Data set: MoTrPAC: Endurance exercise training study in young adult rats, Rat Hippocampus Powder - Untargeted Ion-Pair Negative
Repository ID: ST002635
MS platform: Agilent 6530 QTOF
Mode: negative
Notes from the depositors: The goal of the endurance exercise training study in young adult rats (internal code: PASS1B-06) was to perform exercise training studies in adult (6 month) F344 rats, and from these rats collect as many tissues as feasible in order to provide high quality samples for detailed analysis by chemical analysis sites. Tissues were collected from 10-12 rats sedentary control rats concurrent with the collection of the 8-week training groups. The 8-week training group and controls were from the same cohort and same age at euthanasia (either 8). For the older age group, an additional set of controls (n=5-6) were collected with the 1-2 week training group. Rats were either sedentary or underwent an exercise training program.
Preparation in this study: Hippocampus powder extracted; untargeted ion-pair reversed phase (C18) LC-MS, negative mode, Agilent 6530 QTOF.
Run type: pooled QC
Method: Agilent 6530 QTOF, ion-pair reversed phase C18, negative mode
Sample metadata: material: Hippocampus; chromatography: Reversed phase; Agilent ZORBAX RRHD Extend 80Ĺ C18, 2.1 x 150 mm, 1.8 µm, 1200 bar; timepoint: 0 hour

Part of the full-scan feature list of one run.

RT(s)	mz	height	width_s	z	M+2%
564	922.074	1.1e3	7	-	-
564	706.001	9.9e2	8	-	-
564	933.569	7.2e2	7	-	-
564	609.011	6.9e2	7	-	-
564	1179.192	6.4e2	6	-	-
565	707.016	2.2e3	8	-	-
565	839.287	1.7e3	9	1	-
565	975.118	1.3e3	12	-	-
565	726.031	1.2e3	9	-	-
565	800.019	1.1e3	3	-	-
565	942.589	9.6e2	6	-	-
565	953.577	7.5e2	7	-	-
565	912.552	7.3e2	5	-	-
565	727.982	7.1e2	12	-	-
566	924.266	1.9e3	11	1	-
566	732.040	1.2e3	9	1	-
566	791.993	1.1e3	10	-	-
566	644.030	9.3e2	9	-	-
566	997.099	8.0e2	12	1	-
566	1037.076	5.5e2	5	-	-
567	535.038	1.7e3	6	-	-
567	799.012	8.6e2	12	-	-
568	882.991	2.0e3	11	1	-
568	1052.949	1.1e3	11	-	-
568	967.967	1.0e3	12	-	-
568	825.086	8.9e2	5	-	-
568	1015.094	8.1e2	7	1	-
568	1018.038	6.1e2	7	-	-
569	1009.243	7.1e2	11	-	-
572	689.360	6.0e2	10	-	-
574	161.914	9.4e2	12	-	-
575	649.364	5.6e2	6	-	-
576	124.984	7.1e2	17	-	-
576	600.085	5.9e2	8	-	-
577	1051.942	8.3e2	9	-	-
578	876.257	1.2e3	8	-	-
578	919.956	1.2e3	7	-	-
578	736.359	9.1e2	6	-	-
578	927.107	8.2e2	4	-	-
578	1177.067	8.0e2	7	-	-
578	618.085	7.7e2	8	-	-
578	1004.940	7.5e2	5	-	-
579	810.047	1.6e3	5	1	-
579	834.980	1.5e3	8	-	-
579	917.008	1.0e3	7	-	-
579	656.030	8.9e2	6	-	-
579	949.088	6.2e2	5	-	-
579	659.008	5.5e2	5	-	-
580	662.049	1.7e3	8	-	-
580	832.030	1.6e3	6	-	-
580	1001.090	7.7e2	5	-	-
580	828.959	7.4e2	5	-	-
580	747.029	7.2e2	8	-	-
580	1155.078	7.0e2	9	-	-
580	1086.964	6.4e2	4	-	-
581	1062.029	6.7e2	7	-	-
581	733.386	6.2e2	9	-	-
581	877.257	5.6e2	7	-	-
581	115.920	5.6e2	13	-	-
582	590.091	1.8e3	9	-	-
582	984.995	1.3e3	13	-	-
582	1023.069	7.7e2	7	-	-
582	962.065	7.6e2	4	-	-
582	116.928	6.2e2	10	-	-
582	924.357	5.7e2	10	-	-
583	1006.031	6.8e2	4	-	-
583	645.040	5.9e2	7	-	-
585	137.038	2.1e3	5	-	-
585	59.014	1.3e3	17	-	-
585	442.016	6.3e2	6	-	-
586	369.276	9.3e2	8	-	-
586	700.000	6.7e2	9	-	-
587	678.010	9.0e2	4	-	-
587	620.020	8.2e2	6	-	-
589	840.037	2.2e3	8	1	-
589	959.983	1.0e3	5	-	-
590	862.018	1.6e3	6	-	-
590	194.928	1.1e3	8	-	-
591	784.068	2.2e3	4	1	-
591	764.048	8.9e2	9	-	-
591	762.085	7.8e2	5	-	-
591	883.999	5.8e2	5	-	-
592	686.099	2.4e3	7	1	-
592	882.031	8.3e2	5	-	-
593	567.954	6.4e2	6	-	-
594	973.000	2.2e3	5	1	-
594	523.989	1.5e3	7	-	-
594	1113.129	1.4e3	6	1	-
595	545.968	2.2e3	9	-	-
595	994.980	2.1e3	5	-	-
595	1091.145	1.4e3	5	1	-
595	1016.963	1.2e3	5	-	-
595	1038.947	7.8e2	5	-	-
595	1157.091	5.7e2	5	-	-
596	448.004	1.0e3	9	-	-
596	530.006	9.9e2	7	-	-
596	1021.089	9.7e2	6	-	-
596	612.010	7.0e2	8	-	-
596	652.932	6.1e2	7	-	-
597	532.982	1.7e3	7	-	-
597	702.937	1.2e3	10	-	-
597	1003.973	1.1e3	6	-	-
597	617.958	1.1e3	12	-	-
597	1108.242	7.4e2	6	-	-
597	787.912	5.8e2	9	-	-
597	657.056	5.7e2	12	-	-
598	918.996	2.1e3	6	-	-
598	614.980	5.6e2	5	-	-
599	191.020	7.6e2	12	-	-
599	821.440	5.9e2	5	-	-
603	824.413	5.8e2	8	-	-
604	686.138	8.1e2	7	-	-
604	876.069	5.9e2	6	-	-
605	684.140	2.1e3	6	-	-
605	706.122	6.9e2	6	-	-
605	674.082	6.5e2	10	-	-
606	911.765	7.0e2	22	-	-
610	505.000	7.1e2	12	-	-
610	996.739	6.5e2	19	-	-
611	401.900	7.5e2	8	-	-
612	143.991	6.6e2	14	-	-
612	761.582	6.6e2	29	1	-
614	764.553	8.5e2	23	-	-
614	723.866	5.7e2	7	-	-
615	161.914	9.6e2	14	-	-
615	826.788	7.1e2	20	-	-
617	985.004	5.8e2	5	-	-
617	486.874	5.6e2	16	-	-
619	316.921	6.5e2	18	-	-
621	509.040	8.5e2	5	-	-
624	656.834	7.4e2	21	-	-
628	966.003	6.6e2	7	-	-
629	1051.944	2.2e3	5	-	-
629	1062.020	6.4e2	11	-	-
631	530.039	1.0e3	8	-	-
631	527.227	7.9e2	5	-	-
631	212.001	7.5e2	6	-	-
631	609.231	6.3e2	6	-	-
632	591.144	2.4e3	10	-	-
632	813.184	1.5e3	4	-	-
632	871.247	9.9e2	8	-	-
632	580.124	9.6e2	4	-	-
632	789.244	8.9e2	7	-	-
632	686.048	8.8e2	10	-	-
632	172.990	7.3e2	6	-	-
632	531.036	6.4e2	5	-	-
632	757.219	6.0e2	6	-	-
633	880.241	2.2e3	8	1	-
633	673.146	1.2e3	9	-	-
633	833.216	1.1e3	6	-	-
633	1104.364	1.0e3	5	-	-
633	899.241	1.0e3	6	-	-
633	597.091	8.8e2	10	-	-
633	820.221	8.6e2	6	-	-
633	953.243	8.5e2	6	-	-
633	665.105	7.5e2	8	-	-
633	231.944	7.1e2	31	-	-
633	811.226	6.8e2	5	1	-
633	1184.243	6.4e2	6	-	-
633	905.200	6.4e2	6	-	-
633	1066.236	5.9e2	6	-	-
633	1041.270	5.7e2	8	1	-
633	781.244	5.7e2	6	-	-
633	531.121	5.7e2	14	-	-
634	959.265	2.0e3	6	1	-
634	735.239	1.3e3	7	1	-
634	965.216	1.1e3	7	-	-
634	1138.147	1.1e3	8	-	-
634	872.248	9.2e2	5	-	-
634	817.242	9.1e2	7	1	-
634	948.247	9.1e2	5	-	-
634	918.197	7.7e2	6	-	-
634	585.125	7.7e2	12	-	-
634	1195.247	6.7e2	4	-	-
634	878.193	6.2e2	4	-	-
634	1044.243	5.8e2	7	-	-
634	1111.273	5.8e2	8	-	-
635	770.021	2.3e3	8	1	21
635	962.240	1.8e3	7	1	-
635	592.145	1.3e3	10	-	-
635	527.046	9.1e2	7	-	-
635	503.126	6.3e2	7	-	-
636	512.115	2.3e3	10	1	-
636	854.999	1.5e3	9	-	-
636	594.118	1.4e3	9	1	-
636	676.121	1.0e3	10	-	-
636	939.987	9.2e2	12	-	-
636	1024.949	8.6e2	10	-	-
636	755.150	7.9e2	7	-	-
636	667.131	7.7e2	8	-	-
636	962.170	7.1e2	7	-	-
636	682.068	6.4e2	10	-	-
637	991.113	1.2e3	4	1	-
637	879.273	1.0e3	8	-	-
637	758.124	8.0e2	6	-	-
637	953.035	6.3e2	4	-	-
637	767.050	5.5e2	7	-	-
638	877.924	1.4e3	6	-	-
638	707.965	1.2e3	6	-	-
638	792.945	1.2e3	7	-	-
